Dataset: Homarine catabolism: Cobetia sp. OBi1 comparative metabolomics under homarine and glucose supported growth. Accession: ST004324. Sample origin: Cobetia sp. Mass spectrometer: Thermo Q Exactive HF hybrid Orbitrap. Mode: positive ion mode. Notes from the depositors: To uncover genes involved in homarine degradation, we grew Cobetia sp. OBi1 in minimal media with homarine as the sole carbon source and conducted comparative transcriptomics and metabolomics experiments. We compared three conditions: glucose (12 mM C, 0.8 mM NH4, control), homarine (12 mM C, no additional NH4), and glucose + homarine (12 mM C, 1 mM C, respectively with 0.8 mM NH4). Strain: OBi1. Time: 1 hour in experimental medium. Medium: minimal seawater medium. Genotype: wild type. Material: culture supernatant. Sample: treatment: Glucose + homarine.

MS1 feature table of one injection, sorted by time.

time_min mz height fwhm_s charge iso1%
2.19 118.087 1.5e5 66 - -
2.19 188.071 9.6e4 12 - -
2.19 241.155 8.8e4 87 - -
2.19 358.207 8.4e4 4 - -
2.19 244.264 5.4e4 28 - -
2.19 129.066 4.8e4 8 - -
2.21 137.071 1.4e5 6 - -
2.21 146.118 9.5e4 8 - -
2.21 349.122 6.6e4 5 - -
2.21 195.113 6.1e4 5 - -
2.21 166.050 5.1e4 15 - -
2.21 200.107 5.1e4 7 - -
2.21 131.061 4.2e4 5 - -
2.21 238.144 4.1e4 6 - -
2.21 120.081 3.8e4 13 - -
2.21 130.123 3.3e4 9 - -
2.21 201.124 3.2e4 8 - -
2.22 123.081 1.5e5 9 - -
2.22 244.155 1.4e5 13 - -
2.22 242.176 1.4e5 4 - -
2.22 196.097 1.3e5 5 - -
2.22 267.145 1.3e5 4 - -
2.22 173.081 1.3e5 6 - -
2.22 260.186 1.3e5 5 - -
2.22 142.087 1.2e5 34 - -
2.22 182.082 1.2e5 5 - -
2.22 139.087 1.1e5 10 - -
2.22 182.118 1.1e5 13 - -
2.22 242.139 1.1e5 5 - -
2.22 246.171 1.0e5 5 - -
2.22 178.087 1.0e5 14 - -
2.22 212.129 1.0e5 12 - -
2.22 121.102 1.0e5 5 - -
2.22 232.202 9.7e4 4 - -
2.22 106.066 9.4e4 5 - -
2.22 290.208 9.0e4 4 - -
2.22 276.182 8.7e4 5 - -
2.22 134.091 8.5e4 6 - -
2.22 328.165 8.0e4 4 - -
2.22 224.129 7.7e4 5 - -
2.22 166.098 7.6e4 39 - -
2.22 252.145 7.6e4 5 - -
2.22 346.175 7.3e4 12 - -
2.22 147.092 7.2e4 5 - -
2.22 140.071 7.1e4 9 - -
2.22 215.140 6.8e4 9 - -
2.22 120.056 6.8e4 9 - -
2.22 181.098 6.7e4 14 - -
2.22 304.176 6.7e4 23 - -
2.22 139.112 6.5e4 5 - -
2.22 127.076 6.5e4 11 - -
2.22 164.071 6.3e4 6 - -
2.22 183.113 6.3e4 12 - -
2.22 173.118 6.0e4 6 - -
2.22 225.124 5.9e4 6 - -
2.22 199.097 5.6e4 5 - -
2.22 157.086 5.6e4 7 - -
2.22 213.124 5.1e4 6 - -
2.22 200.092 5.1e4 5 - -
2.22 256.155 5.1e4 18 - -
2.22 183.102 5.0e4 8 - -
2.22 169.098 4.9e4 5 - -
2.22 189.114 4.6e4 8 - -
2.22 264.181 4.6e4 10 - -
2.22 194.998 4.6e4 77 - -
2.22 169.134 4.3e4 7 - -
2.22 316.285 4.2e4 5 - -
2.22 157.098 4.1e4 11 - -
2.22 161.071 4.1e4 11 - -
2.22 347.181 4.0e4 5 - -
2.22 244.118 3.8e4 16 - -
2.22 238.108 3.7e4 6 - -
2.22 258.280 3.6e4 10 - -
2.24 135.081 1.4e5 5 - -
2.24 228.160 1.4e5 5 - -
2.24 214.144 1.3e5 5 - -
2.24 174.113 1.3e5 9 - -
2.24 155.071 1.3e5 4 - -
2.24 127.087 1.3e5 5 - -
2.24 195.134 1.2e5 4 - -
2.24 227.139 1.2e5 5 - -
2.24 184.097 1.1e5 12 - -
2.24 109.065 1.0e5 5 - -
2.24 230.140 9.3e4 10 - -
2.24 192.124 8.6e4 3 - -
2.24 313.179 8.5e4 5 - -
2.24 210.113 8.4e4 6 - -
2.24 247.167 8.4e4 6 - -
2.24 245.150 8.2e4 6 - -
2.24 180.066 8.0e4 13 - -
2.24 217.155 7.9e4 4 - -
2.24 93.071 7.8e4 5 - -
2.24 193.103 7.8e4 4 - -
2.24 228.124 7.8e4 7 - -
2.24 116.071 7.7e4 35 - -
2.24 115.076 7.6e4 7 - -
2.24 234.171 7.2e4 6 - -
2.24 81.071 7.0e4 5 - -
2.24 105.070 6.8e4 23 - -
2.24 128.071 6.4e4 11 - -
2.24 209.129 5.8e4 5 - -
2.24 167.082 5.2e4 8 - -
2.24 226.108 5.0e4 10 - -
2.24 211.108 4.7e4 28 - -
2.24 248.150 4.1e4 10 - -
2.24 153.066 3.8e4 26 - -
2.25 253.129 1.3e5 4 - -
2.25 82.066 8.0e4 6 - -
2.25 158.082 6.2e4 8 - -
2.25 330.264 5.2e4 15 - -
2.25 126.103 3.7e4 26 - -
2.27 173.129 7.8e4 8 - -
2.27 160.097 7.2e4 8 - -
2.27 305.171 5.8e4 8 - -
2.27 163.098 5.6e4 16 - -
2.27 188.165 4.0e4 13 - -
2.28 225.208 1.4e5 36 - -
2.28 164.093 2.8e4 11 - -
2.30 450.195 1.2e5 29 - -
2.30 126.067 9.3e4 40 - -
2.30 329.280 6.9e4 33 - -
2.30 143.040 4.7e4 16 - -
2.31 230.248 1.2e5 184 1 23
2.31 302.115 1.2e5 102 - -
2.31 221.017 3.5e4 9 - -
2.31 286.118 3.0e4 8 - -
2.31 437.044 2.8e4 5 - -
2.31 97.085 2.5e4 6 - -
2.31 146.081 2.4e4 29 - -
2.31 273.254 2.4e4 12 - -
2.33 60.058 7.5e4 78 - -
2.33 203.140 3.7e4 17 - -
2.33 208.155 3.1e4 19 - -
2.33 226.054 2.8e4 18 - -
2.33 136.062 2.3e4 6 - -
2.34 368.099 9.1e4 60 - -
2.34 105.075 7.0e4 113 - -
2.34 263.084 6.0e4 75 - -
2.34 173.071 2.4e4 27 - -
2.36 172.116 8.4e4 46 - -
2.36 472.177 6.4e4 28 - -
2.36 139.018 5.5e4 28 - -
2.36 515.161 4.4e4 18 - -
2.36 100.040 3.1e4 9 - -
2.36 165.991 2.0e4 5 - -
2.38 127.073 6.6e4 73 - -
2.38 84.058 3.7e4 61 - -
2.38 521.169 2.9e4 13 - -
2.38 141.066 2.6e4 20 - -
2.38 202.217 2.6e4 55 - -
2.38 737.286 2.5e4 11 - -
2.38 243.055 2.4e4 55 - -
2.39 500.191 4.4e4 12 - -
2.39 145.080 1.9e4 7 - -
2.41 298.163 4.6e4 16 - -
2.41 128.082 4.5e4 18 - -
2.41 123.041 4.1e4 17 - -
2.41 153.077 2.6e4 10 - -
2.42 429.016 8.2e4 15 - -
2.42 121.040 5.7e4 32 - -
2.42 540.118 3.4e4 22 - -
2.42 437.044 3.2e4 35 - -
2.42 258.280 2.9e4 11 - -
2.42 117.066 2.2e4 24 - -
2.44 360.180 1.3e5 119 - -
2.44 397.974 8.3e4 46 - -
2.44 370.963 7.5e4 25 - -
2.44 400.993 7.3e4 35 - -
2.44 164.007 6.6e4 16 - -
2.44 72.045 4.4e4 24 - -
2.44 186.186 2.3e4 17 - -
2.44 181.109 2.1e4 9 - -
2.45 357.968 8.9e4 34 - -
2.45 250.942 8.0e4 12 - -
2.45 252.940 7.3e4 16 - -
2.45 431.015 4.2e4 21 - -
2.45 192.889 3.4e4 7 - -
2.45 189.020 2.8e4 16 - -
2.45 148.040 2.7e4 9 - -
2.45 403.026 2.5e4 7 - -
2.45 73.066 2.2e4 9 - -
2.47 103.956 9.7e4 21 - -
2.47 315.301 7.2e4 37 - -
2.47 384.979 6.4e4 28 - -
2.47 399.972 4.5e4 17 - -
2.47 372.962 3.4e4 28 - -
2.47 194.887 2.8e4 14 - -
2.47 294.207 2.4e4 27 - -
2.47 511.109 2.1e4 7 - -
2.48 322.848 4.8e4 11 - -
2.48 456.027 3.7e4 27 - -
2.48 326.844 3.5e4 11 - -
2.48 502.921 3.3e4 9 - -
2.48 386.977 3.2e4 23 - -
2.48 130.967 3.1e4 16 - -
2.48 180.982 2.6e4 51 - -
2.48 129.077 2.1e4 12 - -
2.48 165.103 2.0e4 11 - -
2.48 121.967 1.9e4 11 - -
2.50 413.988 1.3e5 29 - -
